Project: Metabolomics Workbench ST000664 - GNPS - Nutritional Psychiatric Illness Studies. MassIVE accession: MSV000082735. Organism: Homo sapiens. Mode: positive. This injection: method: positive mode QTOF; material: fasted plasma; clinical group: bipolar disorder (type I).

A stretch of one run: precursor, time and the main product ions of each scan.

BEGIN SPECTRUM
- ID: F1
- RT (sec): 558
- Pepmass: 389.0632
peak_mz	height
116.9687	2820
134.9794	380
195.0360	10000
371.0529	1995
389.0626	652
END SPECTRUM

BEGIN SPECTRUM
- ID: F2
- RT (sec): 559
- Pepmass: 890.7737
peak_mz	height
261.2217	402
549.4852	187
551.4996	221
573.4845	2112
574.4855	185
575.4984	2489
576.5040	950
577.5118	2605
589.4821	237
590.4819	705
591.4895	1181
592.4960	881
593.5015	921
599.4978	2430
601.5137	2081
602.5179	264
603.5250	655
615.4943	180
616.4957	831
617.5027	1239
618.5141	361
619.5203	515
837.7272	595
855.7369	8579
873.7343	1483
890.7665	10000
END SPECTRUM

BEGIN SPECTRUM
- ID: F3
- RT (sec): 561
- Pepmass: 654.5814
peak_mz	height
135.1156	233
161.1284	376
243.2079	227
269.2109	648
287.2795	226
341.3040	235
369.3485	10000
619.5961	317
636.5996	2275
636.6332	344
637.5377	501
637.5754	471
654.5861	1588
END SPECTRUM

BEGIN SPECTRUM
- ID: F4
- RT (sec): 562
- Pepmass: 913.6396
peak_mz	height
116.9690	491
195.0360	10000
313.2731	338
337.2794	430
549.4856	709
550.4839	548
551.4999	349
552.5098	306
566.4886	458
574.4847	389
575.5023	4992
576.5037	9044
578.5219	608
591.4963	1183
592.5029	1510
599.4952	771
600.5071	1710
601.5157	307
602.5186	1084
604.5394	324
613.4847	436
614.4838	1578
614.5236	402
615.5027	1420
616.4960	3364
618.5098	554
626.5157	525
639.4951	2285
640.4998	5416
641.5104	544
642.5095	596
878.7280	3544
895.7462	719
896.7373	8318
910.8079	520
913.6531	6787
END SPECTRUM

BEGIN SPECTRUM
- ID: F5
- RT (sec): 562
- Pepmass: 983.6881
peak_mz	height
59.0633	112
111.0906	129
116.9661	281
195.0352	3970
237.0689	139
237.0898	80
253.0838	144
429.3644	377
429.3882	103
430.3760	236
430.3974	80
445.3686	191
446.3609	109
539.2883	120
576.4884	373
672.5077	168
788.5994	91
789.5854	218
789.6188	418
898.7406	271
947.8261	119
965.8306	161
966.7318	80
966.7520	161
983.6801	10000
END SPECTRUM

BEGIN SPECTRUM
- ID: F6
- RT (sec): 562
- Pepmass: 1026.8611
peak_mz	height
195.0367	540
237.0827	443
575.4945	1378
577.5222	215
636.6674	253
691.5591	320
693.5693	474
709.5725	682
711.5648	237
711.6008	387
717.5756	1425
735.5828	1985
823.7029	215
832.6981	260
950.7908	417
973.8112	10000
991.8286	2505
1009.8311	2438
1009.8708	552
1026.8600	4924
END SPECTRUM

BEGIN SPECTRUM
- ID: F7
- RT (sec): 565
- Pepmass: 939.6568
peak_mz	height
116.9697	609
195.0356	10000
575.4960	631
576.5048	1516
577.5292	526
578.5112	420
592.4952	1208
593.5091	540
594.4849	482
594.5097	821
594.5289	478
599.4980	494
600.5092	626
601.5181	1599
602.5181	3011
617.5164	1110
618.5134	1227
623.4905	403
623.5108	446
624.4998	465
625.5204	399
626.5090	923
626.5323	423
628.5181	371
639.4929	1428
640.4982	2595
642.5155	1679
652.5292	464
665.5079	929
666.5120	2831
881.6942	559
904.7368	3113
921.7294	408
922.7518	3959
922.7841	995
939.6641	8969
END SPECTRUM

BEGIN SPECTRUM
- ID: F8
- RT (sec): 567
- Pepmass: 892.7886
peak_mz	height
263.2350	248
313.2733	219
575.5002	8120
576.5003	221
577.5146	7183
593.5039	270
595.5176	235
601.5157	10000
603.5308	1810
619.5220	640
839.7419	670
857.7514	9072
875.7601	2009
892.7856	8057
END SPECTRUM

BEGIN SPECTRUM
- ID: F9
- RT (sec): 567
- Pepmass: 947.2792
peak_mz	height
59.0642	635
100.1010	97
100.1181	79
195.0353	204
199.1170	137
253.0916	682
341.2716	240
342.3044	210
359.3080	553
359.3353	123
360.3172	431
428.2502	201
474.2237	141
483.3785	570
483.4003	71
484.3937	214
527.4745	447
555.2895	229
569.3286	619
570.3253	349
570.3460	77
571.2952	542
571.3337	1301
572.3317	1340
575.4621	156
575.4932	1183
575.5230	856
577.5147	1497
577.5478	234
601.5076	1790
601.5359	119
603.5269	558
857.7169	522
892.7186	194
930.6342	396
947.2748	10000
END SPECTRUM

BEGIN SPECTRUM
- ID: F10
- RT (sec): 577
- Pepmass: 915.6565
peak_mz	height
116.9673	576
195.0360	9186
303.2339	469
313.2759	533
315.1976	671
317.2085	506
570.4564	516
575.4967	809
576.5017	1397
577.5150	5566
578.5219	9687
594.5140	478
601.5140	1145
602.5175	1668
604.5314	1768
615.4974	2644
616.4979	4115
617.5061	664
618.5130	1490
635.4636	761
641.5090	2232
642.5123	6634
880.7377	2222
895.7244	1290
898.7477	10000
END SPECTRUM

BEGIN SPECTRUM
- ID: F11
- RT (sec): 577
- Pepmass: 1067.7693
peak_mz	height
116.9667	424
184.0713	569
195.0362	7095
769.6202	210
873.6915	296
873.7366	258
873.7697	336
1049.8932	204
1067.7739	10000
END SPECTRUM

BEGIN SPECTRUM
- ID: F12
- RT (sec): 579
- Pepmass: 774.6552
peak_mz	height
161.1322	602
501.3913	5557
551.4999	9932
774.6532	10000
END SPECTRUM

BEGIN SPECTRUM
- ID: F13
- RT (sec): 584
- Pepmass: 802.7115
peak_mz	height
184.0729	529
264.2673	488
313.2710	672
479.4045	584
481.4219	3402
493.4199	587
495.4366	556
501.3973	679
502.3923	546
503.4052	3396
505.4225	4110
507.4373	1724
509.4552	635
517.4188	876
528.4075	851
529.4186	3812
531.4391	1208
535.4631	1298
543.4406	891
545.4509	1070
547.4683	1365
549.4839	1556
557.4586	767
561.4791	826
563.4975	914
573.4825	5841
575.4974	5862
577.5122	2043
578.5165	1773
579.5202	2591
589.5151	576
591.5232	575
601.5119	10000
603.5326	546
784.7524	1479
785.6561	2351
END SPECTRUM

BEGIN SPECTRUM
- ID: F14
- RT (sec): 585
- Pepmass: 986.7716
peak_mz	height
59.0645	115
111.0923	122
311.2607	145
313.2737	144
552.4919	129
595.4532	117
597.4839	3101
599.5105	168
601.5086	95
603.5301	195
623.4924	94
625.5079	137
649.5223	197
651.5139	147
665.4905	91
665.5096	187
673.5248	124
675.5300	933
677.5388	1051
687.4816	102
695.5745	148
699.5424	87
701.5468	126
712.5863	94
821.6731	100
822.6569	268
868.7366	150
896.7380	86
926.6527	95
951.8195	554
969.6217	87
969.7256	387
969.7581	764
969.8345	87
983.6660	156
986.7746	10000
END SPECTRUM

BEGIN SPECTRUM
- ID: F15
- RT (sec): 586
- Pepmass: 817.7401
peak_mz	height
243.2111	435
261.2207	1054
262.2244	518
285.2423	365
311.2575	358
313.2729	480
337.2731	447
338.2776	287
517.4216	1696
518.4261	2823
519.4374	4141
520.4412	7190
521.4529	5750
522.4564	10000
543.4365	2068
544.4410	3796
545.4531	2749
546.4570	5755
547.4683	1310
548.4721	2357
549.4866	332
550.4867	663
571.4684	2535
572.4717	5543
573.4847	2155
574.4874	4402
575.4994	1939
576.5025	4582
578.5187	380
599.4985	1675
600.5026	4742
601.5126	1097
602.5181	2891
782.6666	1550
800.6778	6859
815.0811	391
END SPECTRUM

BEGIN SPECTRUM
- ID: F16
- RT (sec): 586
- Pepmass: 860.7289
peak_mz	height
313.2725	663
339.2882	242
523.4664	277
547.4681	311
549.4832	9624
551.4988	10000
561.4447	251
573.4841	398
575.4988	1912
577.5147	3958
587.4628	1173
589.4792	227
601.5145	657
603.5311	493
825.6875	456
843.6973	3977
860.7231	7061
END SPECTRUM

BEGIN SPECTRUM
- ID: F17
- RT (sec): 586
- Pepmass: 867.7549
peak_mz	height
285.2382	646
519.4382	430
520.4431	693
521.4527	1729
522.4548	3372
545.4520	1983
546.4553	2840
547.4664	2280
548.4706	3881
551.4982	2174
552.5013	3726
565.4753	413
566.4796	677
568.4424	427
569.4528	715
570.4552	1361
571.4667	773
572.4708	1510
573.4851	487
574.4860	1055
580.5320	370
593.5090	4880
594.4522	443
594.5121	10000
595.4713	437
596.4714	1161
598.4890	371
599.4986	362
600.5016	880
621.4832	767
622.4843	2052
624.5029	865
626.5170	659
832.6748	412
850.6943	4978
864.9380	387
END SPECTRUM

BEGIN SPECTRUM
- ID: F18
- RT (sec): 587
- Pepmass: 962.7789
peak_mz	height
339.2893	86
571.4662	212
573.4836	4072
575.4968	91
577.5102	120
599.5007	90
601.5171	189
623.4973	99
625.5100	195
649.5119	236
651.5273	2380
653.5426	839
663.4952	82
665.5115	113
675.5310	196
677.5453	400
689.4454	108
691.5203	121
927.7408	168
945.7450	1539
962.7735	10000
END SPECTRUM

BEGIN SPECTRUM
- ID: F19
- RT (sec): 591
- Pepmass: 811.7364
peak_mz	height
184.0733	574
523.4713	742
524.4724	1282
537.4473	244
538.4501	480
551.5016	4094
552.5031	10000
579.5362	538
580.5338	1392
794.6902	629
END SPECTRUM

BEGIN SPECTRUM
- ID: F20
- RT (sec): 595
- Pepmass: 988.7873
peak_mz	height
313.2715	150
337.2724	87
339.2886	149
597.4817	648
599.4984	3970
601.5234	150
615.4892	132
667.5181	152
675.5299	213
677.5452	1898
679.5575	786
689.5082	141
691.5222	101
824.6824	150
953.7375	83
971.6282	134
971.7573	1547
988.7842	10000
END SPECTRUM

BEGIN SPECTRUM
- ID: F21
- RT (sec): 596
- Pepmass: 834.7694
peak_mz	height
59.0637	6955
60.0671	368
249.1833	1134
493.4211	497
495.4359	721
519.4370	794
521.4523	588
523.4688	1095
547.4659	894
549.4841	667
551.4987	1005
561.4570	696
575.5020	1213
577.5129	1236
603.5312	286
605.5524	216
817.6843	10000
832.0583	397
END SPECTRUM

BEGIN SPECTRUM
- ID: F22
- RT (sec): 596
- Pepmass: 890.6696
peak_mz	height
313.2775	215
339.2939	215
341.2979	215
552.5047	209
573.4778	417
575.5001	2486
576.5049	6133
577.5089	10000
578.5208	3902
579.5223	4538
589.4822	369
590.4741	328
591.4878	1683
593.5099	510
599.4958	203
601.5120	1436
602.5182	4051
603.5225	6362
604.5325	3867
605.5379	4434
617.3826	208
617.5102	2799
619.5211	226
630.5617	241
631.5510	651
855.7305	348
873.7369	6438
874.6978	356
890.6625	3593
END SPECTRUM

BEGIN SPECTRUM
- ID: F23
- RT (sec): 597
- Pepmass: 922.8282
peak_mz	height
122.0829	1056
467.3690	341
549.4805	340
550.4772	317
574.4922	364
575.4921	1022
577.5132	1834
578.5186	864
579.5191	866
593.5135	348
598.4905	713
599.4902	1242
600.5030	833
601.5044	939
602.5191	321
603.5324	5396
605.5437	10000
606.5538	518
607.5623	1272
620.5234	444
621.5381	707
622.5405	670
623.5263	1129
624.5020	1437
625.5049	1840
626.5115	883
627.5323	598
631.5624	984
647.5567	527
648.5539	1037
649.5668	1097
737.6403	422
862.6379	521
887.7940	2206
905.7426	2870
905.7856	1375
END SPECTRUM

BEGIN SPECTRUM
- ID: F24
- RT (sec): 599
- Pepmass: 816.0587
peak_mz	height
184.0739	10000
185.0770	487
205.1598	287
250.2515	381
287.2332	272
481.4298	1213
495.4301	1563
515.3854	1184
516.5129	1960
517.4245	1049
518.5375	274
519.4172	548
519.4453	686
521.4625	366
537.4847	558
543.4101	281
543.4336	955
545.4386	562
547.4478	282
549.4916	1001
551.4884	848
551.5081	915
571.4739	993
573.4920	1056
575.4855	385
575.5143	866
577.4838	289
577.5095	2898
577.5327	1336
592.5204	390
603.5278	444
604.0294	394
755.6604	441
758.5729	552
797.6907	1699
799.6723	681
END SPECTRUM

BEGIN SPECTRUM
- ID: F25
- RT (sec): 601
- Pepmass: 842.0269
peak_mz	height
184.0701	1677
269.2279	1196
287.2366	1428
295.2430	1286
313.2689	2130
495.4341	3349
495.4600	1250
521.4535	6796
523.4727	10000
525.4841	1288
543.4516	1964
545.4491	2919
547.4778	3253
551.4922	2935
552.4985	5986
553.5114	8652
554.5024	6755
567.5026	1560
569.4600	3861
571.4554	1454
571.5023	1343
575.4959	6958
577.5205	3566
579.5259	3155
580.5250	3271
581.5436	2257
597.4731	2010
597.5023	2059
603.5201	3187
627.5240	1875
759.6251	2063
783.5677	2358
807.6953	1995
824.7202	1881
824.7549	1344
825.6875	7629
END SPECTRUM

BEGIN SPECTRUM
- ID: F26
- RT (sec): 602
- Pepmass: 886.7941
peak_mz	height
59.0639	7433
60.0657	383
249.1853	205
277.2163	444
551.4982	206
575.4996	2363
577.5130	1065
587.4604	302
589.4782	336
603.5284	332
613.4750	636
869.7164	10000
883.9059	336
END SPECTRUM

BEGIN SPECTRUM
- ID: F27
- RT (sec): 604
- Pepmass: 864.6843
peak_mz	height
549.4831	811
551.5010	350
553.5072	201
577.5148	10000
591.4946	449
605.5452	1656
847.7236	540
END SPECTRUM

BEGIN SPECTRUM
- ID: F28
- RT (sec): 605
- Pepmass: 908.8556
peak_mz	height
257.2293	474
264.2663	560
275.2384	851
287.2380	890
313.2706	633
325.2786	488
337.2692	1383
339.2882	909
535.4713	1583
549.4772	548
559.4727	837
561.4838	3774
575.5045	1590
577.5100	724
587.4992	10000
589.5186	1403
599.4976	9338
609.4822	1385
611.4968	7248
613.5200	2655
623.4974	3385
635.4959	848
637.5192	619
649.5194	4260
823.6783	573
849.6401	1040
873.7194	729
890.8240	4145
891.7319	9994
905.8641	980
END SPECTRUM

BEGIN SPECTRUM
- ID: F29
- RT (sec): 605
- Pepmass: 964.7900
peak_mz	height
313.2744	128
573.4811	505
575.5003	6196
577.5072	420
627.5319	224
651.5243	475
653.5466	783
667.5217	147
691.5127	201
929.7541	130
947.7623	1587
964.7898	10000
END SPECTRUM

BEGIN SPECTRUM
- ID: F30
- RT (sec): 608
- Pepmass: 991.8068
peak_mz	height
269.2097	99
313.2740	69
339.2912	72
341.3068	80
599.4951	471
599.5224	230
600.5061	1292
601.5126	1232
602.5214	2368
615.4932	172
670.5312	224
678.5309	158
678.5745	101
679.5423	135
679.5850	90
680.5504	388
680.5768	320
682.5606	68
682.5814	87
690.5010	68
694.5316	91
718.5604	70
797.6143	195
797.6470	98
820.7199	124
821.7431	99
827.6909	75
849.6713	76
915.6638	105
925.7123	79
931.6497	106
973.6613	243
974.6547	499
974.7449	334
974.7823	1025
991.8055	10000
END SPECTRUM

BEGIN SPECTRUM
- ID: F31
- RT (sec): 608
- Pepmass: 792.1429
peak_mz	height
163.1463	249
175.1459	387
207.1808	281
254.2789	466
492.4978	649
492.5181	433
493.4201	4377
495.4344	4124
495.4620	651
519.4344	10000
521.4401	1335
521.4570	3228
521.4752	1113
523.4739	2454
547.4628	6108
547.4854	2688
549.4993	4800
551.5062	3550
575.4984	3777
575.5319	702
577.5181	5454
605.5736	720
774.7189	271
774.7503	2172
790.1485	2644
END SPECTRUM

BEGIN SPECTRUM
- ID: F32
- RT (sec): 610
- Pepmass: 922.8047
peak_mz	height
203.1803	202
263.2377	294
287.2373	276
289.2511	309
311.2478	379
312.2387	201
313.2663	611
314.2761	246
315.2690	356
337.2741	575
339.2891	347
547.4692	814
551.4900	244
573.4841	2961
574.4843	389
575.4979	3406
576.5038	3814
577.5062	3531
597.4837	628
599.5000	5667
600.5031	1067
601.5126	3888
603.5271	343
623.4985	4046
624.5010	761
625.5140	9917
627.5292	2301
647.5003	259
648.4999	1108
649.5096	2543
651.5297	3452
677.5450	479
887.7392	973
905.7496	10000
919.8072	583
END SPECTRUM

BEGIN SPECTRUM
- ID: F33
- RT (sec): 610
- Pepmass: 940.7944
peak_mz	height
549.4848	1177
551.5003	8818
577.5176	261
603.5310	257
625.5133	235
627.5333	477
629.5475	530
667.5280	501
923.7620	1830
940.7889	10000
END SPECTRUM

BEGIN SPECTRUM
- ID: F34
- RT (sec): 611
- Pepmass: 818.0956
peak_mz	height
184.0765	3045
233.1908	791
252.2683	754
261.2221	663
518.5251	2407
518.5516	983
519.4368	3246
521.4486	10000
523.4629	4740
523.4897	790
536.5402	450
545.4471	4990
545.4693	2823
546.4467	757
546.5687	605
547.4379	757
547.4714	4343
549.4861	607
551.4990	5244
552.5306	609
573.4846	5657
575.4871	1216
575.5050	4038
577.5056	2023
577.5219	778
579.5312	1870
601.5158	1376
759.5668	535
760.5707	1428
783.7139	725
784.5637	906
800.5755	2259
800.6735	611
800.7940	1099
801.6721	550
801.6980	916
END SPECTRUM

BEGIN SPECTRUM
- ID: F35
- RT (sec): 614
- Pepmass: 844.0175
peak_mz	height
81.0699	317
119.0909	1153
239.2391	907
265.2451	382
287.2393	795
313.2725	3011
496.4298	1438
521.4288	536
521.4529	1608
523.4482	518
523.4726	6421
523.4909	806
524.4713	1075
543.4167	1231
545.4398	4793
547.4698	10000
548.4527	824
548.4666	275
549.4785	4008
549.5024	1649
550.4873	825
571.4749	8576
573.4797	2890
573.5065	562
575.4962	985
577.5173	5700
579.5146	565
599.4966	5171
601.4991	1726
786.6317	987
826.6883	3036
826.7801	506
827.6851	3544
END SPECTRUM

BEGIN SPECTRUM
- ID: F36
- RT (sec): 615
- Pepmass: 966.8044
peak_mz	height
429.3707	367
430.3762	482
431.3804	188
488.4351	228
489.4306	230
575.4969	1057
577.5138	8252
667.5247	167
693.5405	307
949.7726	1857
966.8026	10000
END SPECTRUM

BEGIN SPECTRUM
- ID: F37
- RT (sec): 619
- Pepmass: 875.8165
peak_mz	height
59.0638	539
243.2106	215
261.2206	347
262.2242	420
263.2335	428
264.2381	269
313.2726	286
314.2771	438
315.2811	248
339.2874	230
340.2943	306
550.4874	386
551.4907	553
552.4969	587
553.5045	440
554.5091	335
561.4844	232
573.4813	506
574.4843	2316
575.4936	5194
576.4993	7979
577.5067	10000
578.5120	9620
579.5225	4411
580.5245	3554
599.4979	804
600.5020	4182
601.5059	8614
602.5101	8104
603.5214	1445
604.5266	1307
630.5383	251
840.7313	1112
857.7490	327
858.7440	7949
872.9531	300
END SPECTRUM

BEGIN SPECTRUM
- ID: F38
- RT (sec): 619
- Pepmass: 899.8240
peak_mz	height
245.2263	204
261.2211	519
262.2247	239
263.2369	537
264.2403	248
265.2529	328
289.2525	318
313.2732	257
337.2729	393
338.2770	237
339.2884	641
340.2916	365
549.4835	771
550.4872	1118
574.4846	333
575.4991	2344
576.5029	3897
577.5131	678
578.5178	1173
597.4820	421
598.4865	822
599.4985	6625
600.5013	9282
601.5133	7070
602.5162	9809
603.5308	2853
604.5329	5072
625.5148	2333
626.5180	4853
627.5307	486
628.5334	1189
654.5466	469
864.7444	1724
881.7505	207
882.7533	10000
896.8892	780
END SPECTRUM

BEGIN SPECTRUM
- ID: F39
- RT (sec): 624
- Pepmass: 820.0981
peak_mz	height
97.1031	280
263.2336	635
521.4392	650
521.4645	3655
523.4666	4907
523.4943	895
547.4733	10000
549.4790	2537
574.4798	682
575.5068	6948
577.5090	1185
577.5299	1368
579.5276	685
761.5766	1768
802.6869	202
802.7869	1613
END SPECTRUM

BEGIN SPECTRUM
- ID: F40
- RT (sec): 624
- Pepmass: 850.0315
peak_mz	height
239.2367	369
263.2365	395
264.2401	210
265.2525	255
313.2727	382
314.2766	222
547.4677	306
548.4713	591
549.4826	5146
550.4854	7036
551.4975	4812
552.5005	6401
574.6545	245
575.4969	7617
576.5006	10000
577.5128	3782
578.5154	5557
603.5302	1500
604.5331	3547
814.7277	269
832.7395	1167
847.0386	526
END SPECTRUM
